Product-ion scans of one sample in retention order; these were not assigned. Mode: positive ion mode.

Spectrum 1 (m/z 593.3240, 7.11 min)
MZ=142.9397|INT=5, MZ=164.9196|INT=16
MZ=180.1017|INT=27, MZ=235.1424|INT=6
MZ=300.1420|INT=9, MZ=301.1538|INT=100
MZ=302.1578|INT=19, MZ=308.1248|INT=5
MZ=505.3530|INT=8, MZ=576.2433|INT=5
MZ=590.4073|INT=6, MZ=591.3871|INT=5

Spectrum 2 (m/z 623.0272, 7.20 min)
MZ=125.9905|INT=9, MZ=269.9369|INT=8
MZ=289.9449|INT=5, MZ=290.9305|INT=5
MZ=291.9359|INT=7, MZ=331.9545|INT=10
MZ=333.9484|INT=6, MZ=393.9743|INT=10
MZ=413.9763|INT=10, MZ=415.9725|INT=13
MZ=455.9866|INT=23, MZ=457.9788|INT=5
MZ=475.9944|INT=20, MZ=477.9863|INT=30
MZ=540.0052|INT=100, MZ=541.0114|INT=13
MZ=558.0177|INT=25, MZ=623.0326|INT=96

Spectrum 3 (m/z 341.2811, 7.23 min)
MZ=91.0539|INT=12, MZ=103.0540|INT=6
MZ=105.0677|INT=7, MZ=107.0833|INT=8
MZ=112.0745|INT=13, MZ=119.0504|INT=6
MZ=123.0785|INT=8, MZ=135.0441|INT=100
MZ=136.0458|INT=10, MZ=152.0826|INT=6
MZ=174.0708|INT=6, MZ=175.0784|INT=7
MZ=227.1793|INT=7

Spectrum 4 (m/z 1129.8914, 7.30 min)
MZ=341.2835|INT=8, MZ=342.2858|INT=2
MZ=359.2939|INT=100, MZ=360.2975|INT=24
MZ=361.2986|INT=4, MZ=717.5812|INT=2
MZ=735.5917|INT=6, MZ=736.5908|INT=3
MZ=753.6030|INT=10, MZ=754.6055|INT=5

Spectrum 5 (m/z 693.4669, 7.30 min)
MZ=123.0389|INT=8, MZ=168.0597|INT=8
MZ=265.1014|INT=5, MZ=289.1525|INT=5
MZ=293.1456|INT=5, MZ=691.4388|INT=6
MZ=693.4742|INT=100

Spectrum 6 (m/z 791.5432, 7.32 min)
MZ=231.2116|INT=5, MZ=237.1075|INT=7
MZ=339.1390|INT=5, MZ=359.2919|INT=15
MZ=397.2852|INT=5, MZ=399.2803|INT=13
MZ=415.2523|INT=85, MZ=416.2555|INT=24
MZ=417.2717|INT=9, MZ=421.2705|INT=10
MZ=433.2621|INT=100, MZ=434.2677|INT=27
MZ=451.2724|INT=91, MZ=452.2758|INT=22
MZ=453.2143|INT=5, MZ=755.5336|INT=10
MZ=774.5698|INT=5, MZ=791.5536|INT=93

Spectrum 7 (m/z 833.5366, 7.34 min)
MZ=80.9475|INT=17, MZ=82.9441|INT=12
MZ=195.0973|INT=4, MZ=211.0912|INT=3
MZ=239.0951|INT=3, MZ=415.2476|INT=4
MZ=416.2600|INT=3, MZ=433.2596|INT=4
MZ=452.2810|INT=3, MZ=455.2766|INT=4
MZ=457.2454|INT=100, MZ=458.2468|INT=26
MZ=459.2454|INT=31, MZ=460.2374|INT=10
MZ=485.3358|INT=4, MZ=791.5441|INT=10
MZ=831.4375|INT=5

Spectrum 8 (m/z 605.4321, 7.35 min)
MZ=207.0999|INT=8, MZ=210.1187|INT=5
MZ=263.2062|INT=5, MZ=357.2739|INT=8
MZ=359.2963|INT=19, MZ=360.2827|INT=5
MZ=415.2474|INT=5, MZ=433.2725|INT=5
MZ=602.2991|INT=4, MZ=603.4244|INT=14
MZ=605.4281|INT=100

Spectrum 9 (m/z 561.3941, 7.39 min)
MZ=238.1510|INT=7, MZ=307.1557|INT=5
MZ=422.2712|INT=5, MZ=473.2221|INT=6
MZ=558.3822|INT=9, MZ=561.3989|INT=100

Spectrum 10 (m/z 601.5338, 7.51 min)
MZ=97.1008|INT=19, MZ=121.1006|INT=17
MZ=135.1154|INT=17, MZ=139.1104|INT=23
MZ=149.1320|INT=22, MZ=153.1259|INT=16
MZ=163.1488|INT=16, MZ=167.1419|INT=23
MZ=171.1381|INT=15, MZ=181.1573|INT=16
MZ=191.1795|INT=15, MZ=195.1729|INT=15
MZ=209.1896|INT=16, MZ=247.2416|INT=86
MZ=248.2454|INT=20, MZ=265.2530|INT=100
MZ=266.2560|INT=25, MZ=283.2634|INT=86

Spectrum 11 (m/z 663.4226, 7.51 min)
MZ=181.0840|INT=6, MZ=193.0864|INT=8
MZ=211.0950|INT=6, MZ=237.1099|INT=6
MZ=251.1250|INT=7, MZ=295.1521|INT=6
MZ=337.1565|INT=10, MZ=339.2261|INT=6
MZ=341.1536|INT=8, MZ=341.1779|INT=8
MZ=345.2376|INT=81, MZ=346.2462|INT=9
MZ=357.2279|INT=6, MZ=361.1968|INT=5
MZ=365.1939|INT=7, MZ=440.2035|INT=7
MZ=661.4670|INT=34, MZ=663.4287|INT=100

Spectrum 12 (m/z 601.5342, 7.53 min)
MZ=109.1001|INT=18, MZ=121.1009|INT=13
MZ=125.0950|INT=14, MZ=135.1168|INT=22
MZ=139.1117|INT=34, MZ=149.1315|INT=26
MZ=153.1275|INT=23, MZ=163.1488|INT=23
MZ=167.1417|INT=14, MZ=177.1624|INT=13
MZ=181.1588|INT=13, MZ=195.1724|INT=15
MZ=247.2414|INT=81, MZ=248.2444|INT=15
MZ=265.2520|INT=100, MZ=266.2552|INT=23
MZ=283.2630|INT=98, MZ=284.2665|INT=18

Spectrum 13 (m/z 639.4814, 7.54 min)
MZ=123.0378|INT=8, MZ=209.0791|INT=7
MZ=223.0621|INT=4, MZ=311.1434|INT=5
MZ=321.2106|INT=29, MZ=323.1554|INT=5
MZ=339.1638|INT=4, MZ=339.2215|INT=100
MZ=340.2229|INT=25, MZ=345.2335|INT=7
MZ=357.2328|INT=100, MZ=358.2370|INT=20
MZ=367.1695|INT=5, MZ=375.2353|INT=14
MZ=376.2464|INT=6, MZ=377.2583|INT=5
MZ=381.1832|INT=5, MZ=639.4902|INT=33

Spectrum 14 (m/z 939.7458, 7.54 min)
MZ=323.2492|INT=5, MZ=339.2215|INT=4
MZ=345.2377|INT=24, MZ=346.2366|INT=4
MZ=357.2310|INT=4, MZ=375.2477|INT=3
MZ=423.1864|INT=3, MZ=455.2260|INT=3
MZ=463.1526|INT=3, MZ=639.4881|INT=100
MZ=640.4943|INT=33, MZ=641.4844|INT=4
MZ=643.4808|INT=3

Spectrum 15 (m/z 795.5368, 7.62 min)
MZ=97.0637|INT=4, MZ=140.0668|INT=4
MZ=165.0522|INT=4, MZ=319.1494|INT=3
MZ=323.1163|INT=4, MZ=349.0933|INT=3
MZ=467.2228|INT=4, MZ=795.5462|INT=100

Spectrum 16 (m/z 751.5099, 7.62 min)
MZ=113.0598|INT=6, MZ=194.0901|INT=5
MZ=216.9227|INT=4, MZ=226.9480|INT=5
MZ=747.5746|INT=4, MZ=748.4182|INT=5
MZ=751.5199|INT=100

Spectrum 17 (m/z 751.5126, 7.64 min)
MZ=67.0535|INT=2, MZ=80.9475|INT=2
MZ=195.0995|INT=2, MZ=239.1322|INT=2
MZ=345.2365|INT=2, MZ=751.5188|INT=100

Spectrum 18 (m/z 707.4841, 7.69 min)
MZ=123.0395|INT=5, MZ=137.0614|INT=2
MZ=292.1648|INT=3, MZ=321.1321|INT=3
MZ=335.2224|INT=2, MZ=377.1550|INT=2
MZ=535.4895|INT=2, MZ=607.2979|INT=3
MZ=705.2609|INT=3, MZ=707.4916|INT=100

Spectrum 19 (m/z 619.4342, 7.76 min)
MZ=188.0115|INT=5, MZ=321.2405|INT=33
MZ=331.9516|INT=10, MZ=343.2268|INT=7
MZ=351.9683|INT=5, MZ=393.9704|INT=19
MZ=395.9659|INT=5, MZ=413.9765|INT=10
MZ=415.9702|INT=10, MZ=455.9845|INT=17
MZ=457.9824|INT=12, MZ=475.9922|INT=21
MZ=477.9918|INT=30, MZ=540.0074|INT=97
MZ=541.0059|INT=11, MZ=558.0153|INT=33
MZ=602.0280|INT=5, MZ=619.4398|INT=100

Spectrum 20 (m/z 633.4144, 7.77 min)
MZ=123.0418|INT=12, MZ=137.0541|INT=6
MZ=179.1062|INT=10, MZ=255.9617|INT=5
MZ=343.2157|INT=13, MZ=431.2274|INT=6
MZ=631.4510|INT=9, MZ=633.4194|INT=100

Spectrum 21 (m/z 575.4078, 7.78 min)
MZ=123.0452|INT=8, MZ=181.0843|INT=4
MZ=339.1421|INT=4, MZ=343.2177|INT=6
MZ=344.2218|INT=4, MZ=575.4125|INT=100

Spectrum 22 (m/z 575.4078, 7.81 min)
MZ=123.0402|INT=8, MZ=181.0802|INT=5
MZ=235.1318|INT=5, MZ=575.4124|INT=100

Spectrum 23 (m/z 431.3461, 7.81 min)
MZ=95.0866|INT=9, MZ=105.0704|INT=7
MZ=123.0426|INT=7, MZ=151.0744|INT=100
MZ=152.0785|INT=13, MZ=153.0876|INT=6
MZ=159.1136|INT=6, MZ=203.1084|INT=10
MZ=217.1206|INT=10, MZ=231.1333|INT=7

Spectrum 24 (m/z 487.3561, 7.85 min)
MZ=119.0862|INT=5, MZ=123.1167|INT=7
MZ=152.0863|INT=5, MZ=197.0773|INT=5
MZ=485.3251|INT=14, MZ=487.3606|INT=100

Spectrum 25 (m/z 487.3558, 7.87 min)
MZ=107.0860|INT=6, MZ=179.1052|INT=5
MZ=180.0703|INT=4, MZ=487.3602|INT=100

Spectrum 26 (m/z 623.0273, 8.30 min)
MZ=123.0416|INT=5, MZ=269.9384|INT=4
MZ=289.9388|INT=7, MZ=290.9278|INT=5
MZ=291.9439|INT=5, MZ=331.9509|INT=9
MZ=393.9700|INT=21, MZ=413.9763|INT=12
MZ=415.9799|INT=10, MZ=455.9900|INT=18
MZ=457.9933|INT=6, MZ=475.9966|INT=14
MZ=477.9900|INT=39, MZ=478.9769|INT=5
MZ=540.0067|INT=84, MZ=541.0029|INT=9
MZ=558.0204|INT=17, MZ=623.0320|INT=100

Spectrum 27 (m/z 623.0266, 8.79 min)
MZ=123.0406|INT=4, MZ=204.9781|INT=5
MZ=331.9527|INT=9, MZ=353.9544|INT=5
MZ=373.9638|INT=7, MZ=393.9724|INT=14
MZ=413.9792|INT=19, MZ=415.9710|INT=10
MZ=455.9881|INT=18, MZ=475.9947|INT=16
MZ=477.9905|INT=29, MZ=478.9876|INT=6
MZ=493.9992|INT=4, MZ=540.0057|INT=88
MZ=541.0183|INT=6, MZ=558.0177|INT=22
MZ=559.0186|INT=5, MZ=623.0320|INT=100

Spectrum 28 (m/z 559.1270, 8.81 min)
MZ=80.9478|INT=5, MZ=90.9782|INT=6
MZ=121.0626|INT=5, MZ=123.0401|INT=5
MZ=158.9648|INT=4, MZ=197.0752|INT=5
MZ=216.9264|INT=6, MZ=226.9479|INT=7
MZ=559.1289|INT=100

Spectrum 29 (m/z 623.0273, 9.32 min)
MZ=216.9183|INT=5, MZ=290.9223|INT=7
MZ=331.9527|INT=11, MZ=352.9406|INT=4
MZ=353.9570|INT=5, MZ=393.9717|INT=9
MZ=413.9785|INT=13, MZ=415.9731|INT=12
MZ=455.9925|INT=12, MZ=457.9850|INT=7
MZ=475.9832|INT=9, MZ=477.9896|INT=29
MZ=519.9910|INT=5, MZ=540.0060|INT=77
MZ=541.0133|INT=4, MZ=558.0187|INT=25
MZ=621.4631|INT=5, MZ=623.0329|INT=100

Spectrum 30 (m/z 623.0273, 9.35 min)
MZ=164.0832|INT=6, MZ=237.1134|INT=9
MZ=269.9375|INT=6, MZ=349.9619|INT=8
MZ=351.9614|INT=8, MZ=373.9623|INT=6
MZ=393.9751|INT=12, MZ=395.9676|INT=6
MZ=413.9774|INT=10, MZ=415.9733|INT=17
MZ=455.9885|INT=22, MZ=475.9940|INT=12
MZ=477.9918|INT=33, MZ=520.0011|INT=7
MZ=540.0048|INT=85, MZ=542.0115|INT=7
MZ=558.0200|INT=22, MZ=623.0331|INT=100

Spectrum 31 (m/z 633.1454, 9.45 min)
MZ=123.0405|INT=3, MZ=158.9610|INT=4
MZ=177.0862|INT=2, MZ=182.0532|INT=2
MZ=209.0751|INT=2, MZ=225.0748|INT=3
MZ=226.9549|INT=7, MZ=235.1284|INT=3
MZ=237.1041|INT=3, MZ=251.0876|INT=3
MZ=289.2166|INT=2, MZ=356.0697|INT=4
MZ=357.0642|INT=4, MZ=598.3951|INT=5
MZ=629.4866|INT=3, MZ=630.4791|INT=3
MZ=631.4769|INT=3, MZ=633.1509|INT=100

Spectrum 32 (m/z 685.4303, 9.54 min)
MZ=90.9768|INT=9, MZ=123.0406|INT=20
MZ=153.0490|INT=5, MZ=181.0844|INT=7
MZ=195.0981|INT=5, MZ=197.0758|INT=6
MZ=209.0773|INT=7, MZ=211.0903|INT=4
MZ=216.9222|INT=8, MZ=223.0578|INT=5
MZ=237.1061|INT=8, MZ=291.0878|INT=7
MZ=309.1302|INT=4, MZ=309.1710|INT=5
MZ=311.1474|INT=6, MZ=325.1602|INT=8
MZ=369.1903|INT=6, MZ=685.4379|INT=100

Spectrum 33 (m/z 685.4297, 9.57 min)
MZ=123.0429|INT=14, MZ=137.0569|INT=7
MZ=158.9654|INT=9, MZ=193.0877|INT=8
MZ=197.0759|INT=9, MZ=209.0785|INT=9
MZ=216.9243|INT=7, MZ=235.1291|INT=8
MZ=237.1049|INT=8, MZ=253.1371|INT=6
MZ=267.1170|INT=7, MZ=277.1467|INT=6
MZ=281.1650|INT=6, MZ=284.8140|INT=10
MZ=323.1440|INT=7, MZ=342.8643|INT=6
MZ=352.8958|INT=7, MZ=685.4363|INT=100

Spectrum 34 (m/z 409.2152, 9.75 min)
MZ=80.9470|INT=42, MZ=83.0607|INT=44
MZ=90.9767|INT=48, MZ=123.0410|INT=100
MZ=137.0562|INT=41, MZ=177.0873|INT=24
MZ=179.0683|INT=43, MZ=181.0817|INT=26
MZ=193.0814|INT=37, MZ=195.0977|INT=27
MZ=209.0777|INT=48, MZ=223.0907|INT=38
MZ=237.1092|INT=67, MZ=295.1519|INT=25
MZ=349.1665|INT=29, MZ=407.2055|INT=56
MZ=407.2343|INT=43, MZ=409.2200|INT=70

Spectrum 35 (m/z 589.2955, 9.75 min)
MZ=90.9765|INT=6, MZ=121.0635|INT=6
MZ=123.0407|INT=11, MZ=191.0306|INT=7
MZ=200.9518|INT=6, MZ=226.9537|INT=5
MZ=237.1123|INT=6, MZ=252.8770|INT=7
MZ=253.1062|INT=11, MZ=267.1262|INT=9
MZ=293.1379|INT=5, MZ=301.1538|INT=100
MZ=302.1575|INT=11, MZ=320.8661|INT=8
MZ=323.1769|INT=7, MZ=515.4404|INT=6
MZ=587.4769|INT=7, MZ=587.5450|INT=8

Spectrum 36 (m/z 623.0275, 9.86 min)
MZ=163.0737|INT=7, MZ=177.0870|INT=8
MZ=179.0672|INT=7, MZ=209.0787|INT=8
MZ=216.9242|INT=8, MZ=226.9498|INT=14
MZ=237.1110|INT=9, MZ=293.1339|INT=7
MZ=393.9648|INT=8, MZ=413.9761|INT=9
MZ=415.9672|INT=8, MZ=455.9900|INT=11
MZ=475.9975|INT=17, MZ=477.9913|INT=16
MZ=540.0048|INT=68, MZ=541.0018|INT=9
MZ=558.0233|INT=27, MZ=623.0319|INT=100

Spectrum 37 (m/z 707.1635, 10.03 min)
MZ=123.0391|INT=6, MZ=179.0685|INT=5
MZ=181.0834|INT=5, MZ=193.0851|INT=4
MZ=200.9524|INT=15, MZ=209.0806|INT=5
MZ=217.0824|INT=4, MZ=226.9495|INT=10
MZ=253.1107|INT=4, MZ=310.8347|INT=4
MZ=311.1472|INT=6, MZ=323.1459|INT=7
MZ=352.8901|INT=5, MZ=365.2644|INT=5
MZ=368.1689|INT=4, MZ=477.3650|INT=4
MZ=705.4786|INT=5, MZ=707.1692|INT=100

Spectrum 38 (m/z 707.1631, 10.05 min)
MZ=83.0648|INT=3, MZ=123.0407|INT=5
MZ=137.0561|INT=5, MZ=193.0845|INT=5
MZ=197.0790|INT=5, MZ=200.9515|INT=6
MZ=216.9193|INT=4, MZ=226.9494|INT=5
MZ=237.1096|INT=5, MZ=271.1151|INT=3
MZ=295.1491|INT=3, MZ=323.1832|INT=3
MZ=341.1576|INT=4, MZ=345.1579|INT=3
MZ=351.1796|INT=4, MZ=475.3812|INT=4
MZ=704.5687|INT=3, MZ=707.1693|INT=100

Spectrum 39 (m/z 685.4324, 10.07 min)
MZ=123.0425|INT=14, MZ=137.0539|INT=16
MZ=179.0696|INT=11, MZ=181.0838|INT=20
MZ=193.0836|INT=9, MZ=197.0765|INT=17
MZ=200.9509|INT=9, MZ=211.0913|INT=8
MZ=216.9248|INT=24, MZ=218.9176|INT=11
MZ=226.9500|INT=21, MZ=237.1102|INT=17
MZ=311.1449|INT=9, MZ=325.1592|INT=8
MZ=369.1903|INT=8, MZ=409.2177|INT=9
MZ=683.3389|INT=8, MZ=685.4352|INT=100

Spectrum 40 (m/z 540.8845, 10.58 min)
MZ=123.0422|INT=31, MZ=125.0199|INT=9
MZ=137.0574|INT=29, MZ=158.9627|INT=11
MZ=181.0835|INT=9, MZ=197.0822|INT=11
MZ=200.9511|INT=100, MZ=209.0786|INT=10
MZ=226.9510|INT=10, MZ=237.1120|INT=28
MZ=239.1247|INT=8, MZ=295.1497|INT=12
MZ=335.1792|INT=8, MZ=336.9282|INT=23
MZ=365.1885|INT=8, MZ=538.3046|INT=11
MZ=539.2266|INT=8, MZ=539.2860|INT=31

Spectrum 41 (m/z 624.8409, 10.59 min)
MZ=123.0427|INT=2, MZ=158.9669|INT=3
MZ=200.9562|INT=2, MZ=216.9226|INT=3
MZ=221.1229|INT=2, MZ=226.9513|INT=11
MZ=251.1288|INT=3, MZ=295.1508|INT=3
MZ=323.1427|INT=2, MZ=367.1692|INT=3
MZ=393.9688|INT=2, MZ=413.9759|INT=4
MZ=476.0009|INT=3, MZ=477.9783|INT=4
MZ=540.0068|INT=12, MZ=558.0173|INT=3
MZ=622.0293|INT=100, MZ=623.0295|INT=18

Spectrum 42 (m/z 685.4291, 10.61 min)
MZ=90.9763|INT=10, MZ=123.0409|INT=23
MZ=158.9629|INT=11, MZ=179.0710|INT=8
MZ=193.0824|INT=8, MZ=200.9533|INT=18
MZ=209.0803|INT=11, MZ=211.0925|INT=19
MZ=216.9222|INT=25, MZ=218.9192|INT=16
MZ=226.9500|INT=37, MZ=251.1239|INT=8
MZ=309.1651|INT=8, MZ=311.1446|INT=7
MZ=323.1462|INT=8, MZ=325.1614|INT=7
MZ=683.3333|INT=8, MZ=685.4384|INT=100

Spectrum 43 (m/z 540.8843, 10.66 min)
MZ=123.0414|INT=11, MZ=181.0839|INT=12
MZ=193.0806|INT=8, MZ=197.0780|INT=10
MZ=200.9535|INT=100, MZ=218.9214|INT=11
MZ=237.1180|INT=17, MZ=251.1203|INT=11
MZ=268.9365|INT=10, MZ=281.1338|INT=8
MZ=311.1464|INT=17, MZ=327.1481|INT=9
MZ=336.9247|INT=30, MZ=345.1659|INT=9
MZ=367.1696|INT=9, MZ=538.2704|INT=9
MZ=539.2407|INT=14, MZ=539.2925|INT=41

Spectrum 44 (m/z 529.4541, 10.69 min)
MZ=90.9752|INT=22, MZ=121.0606|INT=7
MZ=123.0409|INT=17, MZ=158.9628|INT=27
MZ=165.0481|INT=6, MZ=181.0863|INT=10
MZ=197.1117|INT=7, MZ=200.9541|INT=21
MZ=211.0909|INT=10, MZ=226.9497|INT=22
MZ=231.0577|INT=6, MZ=263.1247|INT=9
MZ=267.1232|INT=7, MZ=395.2697|INT=5
MZ=473.3347|INT=6, MZ=526.3114|INT=6
MZ=527.4446|INT=9, MZ=529.4594|INT=100

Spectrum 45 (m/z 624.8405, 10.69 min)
MZ=90.9748|INT=4, MZ=137.0566|INT=3
MZ=158.9645|INT=4, MZ=181.0835|INT=3
MZ=193.0821|INT=3, MZ=197.0778|INT=5
MZ=200.9459|INT=4, MZ=216.9233|INT=5
MZ=218.9206|INT=5, MZ=226.9516|INT=11
MZ=415.9722|INT=3, MZ=455.9833|INT=2
MZ=476.0069|INT=3, MZ=477.9819|INT=5
MZ=540.0039|INT=9, MZ=558.0295|INT=4
MZ=622.0267|INT=100, MZ=623.0341|INT=20

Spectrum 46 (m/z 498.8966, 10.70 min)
MZ=90.9764|INT=11, MZ=123.0418|INT=22
MZ=137.0549|INT=11, MZ=158.9633|INT=65
MZ=181.0830|INT=10, MZ=195.0992|INT=8
MZ=197.0777|INT=12, MZ=226.9502|INT=100
MZ=237.1103|INT=13, MZ=239.0929|INT=9
MZ=252.8763|INT=8, MZ=253.1028|INT=16
MZ=295.1505|INT=14, MZ=307.1505|INT=8
MZ=369.1839|INT=7, MZ=496.2431|INT=7
MZ=497.2336|INT=9, MZ=497.3160|INT=7

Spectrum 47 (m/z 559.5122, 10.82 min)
MZ=90.9762|INT=15, MZ=123.0407|INT=20
MZ=158.9621|INT=23, MZ=181.0829|INT=7
MZ=200.9516|INT=5, MZ=207.0974|INT=5
MZ=209.0782|INT=11, MZ=216.9234|INT=23
MZ=218.9180|INT=6, MZ=223.0908|INT=5
MZ=226.9507|INT=21, MZ=235.1268|INT=5
MZ=237.1085|INT=11, MZ=251.1228|INT=5
MZ=311.1414|INT=6, MZ=557.4251|INT=4
MZ=557.4904|INT=18, MZ=559.5196|INT=100

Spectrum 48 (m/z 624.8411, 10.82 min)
MZ=90.9776|INT=2, MZ=123.0401|INT=4
MZ=158.9662|INT=6, MZ=200.9527|INT=5
MZ=216.9200|INT=5, MZ=226.9500|INT=12
MZ=253.1051|INT=2, MZ=477.9965|INT=4
MZ=540.0055|INT=9, MZ=558.0187|INT=3
MZ=622.0300|INT=100, MZ=623.0331|INT=15

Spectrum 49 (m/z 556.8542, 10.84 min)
MZ=90.9779|INT=42, MZ=123.0412|INT=39
MZ=158.9632|INT=54, MZ=163.0713|INT=26
MZ=181.0847|INT=33, MZ=184.8878|INT=15
MZ=195.0957|INT=22, MZ=200.9530|INT=32
MZ=209.0774|INT=20, MZ=216.9217|INT=53
MZ=226.9513|INT=100, MZ=235.1344|INT=17
MZ=237.1076|INT=31, MZ=251.1241|INT=26
MZ=253.1100|INT=28, MZ=265.1044|INT=19
MZ=405.2315|INT=15, MZ=553.2804|INT=16

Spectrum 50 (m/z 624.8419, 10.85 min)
MZ=158.9631|INT=3, MZ=193.0836|INT=3
MZ=197.0768|INT=2, MZ=216.9250|INT=6
MZ=226.9503|INT=7, MZ=235.1293|INT=2
MZ=237.1110|INT=3, MZ=249.1116|INT=2
MZ=475.9979|INT=3, MZ=540.0110|INT=15
MZ=558.0092|INT=4, MZ=622.0284|INT=100
MZ=623.0339|INT=18

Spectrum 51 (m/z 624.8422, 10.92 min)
MZ=90.9760|INT=6, MZ=123.0411|INT=3
MZ=137.0579|INT=6, MZ=158.9633|INT=7
MZ=193.0782|INT=2, MZ=200.9509|INT=3
MZ=216.9216|INT=10, MZ=226.9514|INT=21
MZ=253.1050|INT=3, MZ=295.1487|INT=3
MZ=393.9691|INT=6, MZ=415.9840|INT=4
MZ=476.0037|INT=4, MZ=477.9904|INT=5
MZ=540.0075|INT=6, MZ=558.0179|INT=6
MZ=622.0284|INT=100, MZ=623.0366|INT=18

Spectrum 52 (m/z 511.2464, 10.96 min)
MZ=90.9759|INT=45, MZ=121.0616|INT=33
MZ=123.0407|INT=100, MZ=132.9858|INT=25
MZ=137.0573|INT=33, MZ=158.9634|INT=30
MZ=179.0701|INT=26, MZ=184.8885|INT=35
MZ=195.1006|INT=31, MZ=197.0784|INT=23
MZ=209.0812|INT=40, MZ=223.0922|INT=21
MZ=237.1091|INT=39, MZ=249.1076|INT=22
MZ=256.2642|INT=48, MZ=267.1176|INT=23
MZ=283.2623|INT=53, MZ=509.2648|INT=26

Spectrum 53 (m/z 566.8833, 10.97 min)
MZ=123.0409|INT=5, MZ=137.0566|INT=6
MZ=158.9638|INT=5, MZ=181.0790|INT=5
MZ=209.0773|INT=7, MZ=216.9191|INT=5
MZ=226.9506|INT=100, MZ=237.1101|INT=5
MZ=253.0981|INT=5, MZ=265.1026|INT=6
MZ=294.9392|INT=6, MZ=295.1468|INT=5
MZ=311.1462|INT=7, MZ=323.1429|INT=7
MZ=351.1802|INT=5, MZ=362.9238|INT=23
MZ=430.9236|INT=5, MZ=565.3569|INT=8

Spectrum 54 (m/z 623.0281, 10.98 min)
MZ=80.9489|INT=21, MZ=90.9771|INT=25
MZ=158.9629|INT=31, MZ=197.0777|INT=16
MZ=200.9479|INT=25, MZ=216.9206|INT=39
MZ=218.9143|INT=18, MZ=226.9510|INT=76
MZ=237.1093|INT=16, MZ=253.0991|INT=16
MZ=351.9531|INT=24, MZ=393.9679|INT=30
MZ=413.9709|INT=23, MZ=477.9912|INT=34
MZ=540.0063|INT=79, MZ=558.0245|INT=39
MZ=621.4191|INT=19, MZ=623.0277|INT=100

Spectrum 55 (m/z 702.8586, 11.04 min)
MZ=90.9763|INT=12, MZ=137.0561|INT=7
MZ=158.9637|INT=12, MZ=181.0823|INT=7
MZ=193.0827|INT=5, MZ=200.9531|INT=7
MZ=216.9234|INT=9, MZ=218.9209|INT=5
MZ=223.0941|INT=5, MZ=226.9506|INT=100
MZ=237.1077|INT=6, MZ=253.1427|INT=6
MZ=294.9346|INT=5, MZ=295.1491|INT=5
MZ=362.9212|INT=8, MZ=401.1806|INT=5
MZ=699.6357|INT=11, MZ=700.5519|INT=5

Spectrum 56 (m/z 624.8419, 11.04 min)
MZ=90.9782|INT=3, MZ=123.0398|INT=4
MZ=158.9626|INT=3, MZ=177.0871|INT=3
MZ=200.9525|INT=3, MZ=209.0803|INT=3
MZ=216.9233|INT=8, MZ=221.1144|INT=3
MZ=226.9531|INT=14, MZ=311.1498|INT=3
MZ=413.9811|INT=4, MZ=455.9885|INT=3
MZ=475.9975|INT=3, MZ=477.9913|INT=6
MZ=540.0050|INT=15, MZ=541.0116|INT=3
MZ=622.0294|INT=100, MZ=623.0347|INT=12

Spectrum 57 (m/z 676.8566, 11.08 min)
MZ=90.9758|INT=11, MZ=123.0413|INT=21
MZ=137.0571|INT=13, MZ=158.9634|INT=16
MZ=193.0816|INT=9, MZ=195.0992|INT=9
MZ=197.0790|INT=10, MZ=200.9525|INT=88
MZ=209.0774|INT=11, MZ=216.9211|INT=29
MZ=218.9213|INT=14, MZ=226.9524|INT=53
MZ=253.1051|INT=9, MZ=336.9273|INT=100
MZ=352.8969|INT=10, MZ=404.9174|INT=24
MZ=673.5685|INT=13, MZ=675.3223|INT=9

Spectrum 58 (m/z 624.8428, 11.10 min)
MZ=90.9757|INT=5, MZ=123.0417|INT=6
MZ=158.9619|INT=4, MZ=179.0709|INT=4
MZ=216.9195|INT=17, MZ=218.9189|INT=5
MZ=226.9521|INT=19, MZ=230.9767|INT=3
MZ=298.9763|INT=3, MZ=393.9695|INT=3
MZ=415.9781|INT=3, MZ=455.9964|INT=3
MZ=477.9880|INT=6, MZ=540.0079|INT=10
MZ=541.0050|INT=3, MZ=558.0187|INT=6
MZ=622.0303|INT=100, MZ=623.0344|INT=12

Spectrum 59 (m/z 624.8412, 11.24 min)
MZ=90.9784|INT=2, MZ=123.0432|INT=4
MZ=158.9638|INT=8, MZ=216.9225|INT=8
MZ=218.9178|INT=5, MZ=226.9496|INT=14
MZ=307.1530|INT=3, MZ=335.2219|INT=2
MZ=413.9792|INT=3, MZ=415.9833|INT=3
MZ=455.9884|INT=3, MZ=475.9951|INT=3
MZ=477.9902|INT=4, MZ=540.0023|INT=11
MZ=553.4539|INT=2, MZ=558.0204|INT=4
MZ=622.0296|INT=100, MZ=623.0298|INT=16

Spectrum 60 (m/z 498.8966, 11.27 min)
MZ=90.9759|INT=14, MZ=123.0411|INT=8
MZ=124.0471|INT=5, MZ=137.0577|INT=9
MZ=158.9639|INT=39, MZ=195.0999|INT=4
MZ=197.0796|INT=4, MZ=209.0790|INT=5
MZ=216.9216|INT=4, MZ=226.9520|INT=100
MZ=227.9550|INT=7, MZ=237.1105|INT=5
MZ=251.1249|INT=5, MZ=253.1063|INT=5
MZ=295.1481|INT=4, MZ=362.9222|INT=5
MZ=497.2378|INT=9, MZ=497.2728|INT=7

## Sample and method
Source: Homo sapiens
Acquired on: maXis
Clinical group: ulcerative colitis
Material: feces
Project: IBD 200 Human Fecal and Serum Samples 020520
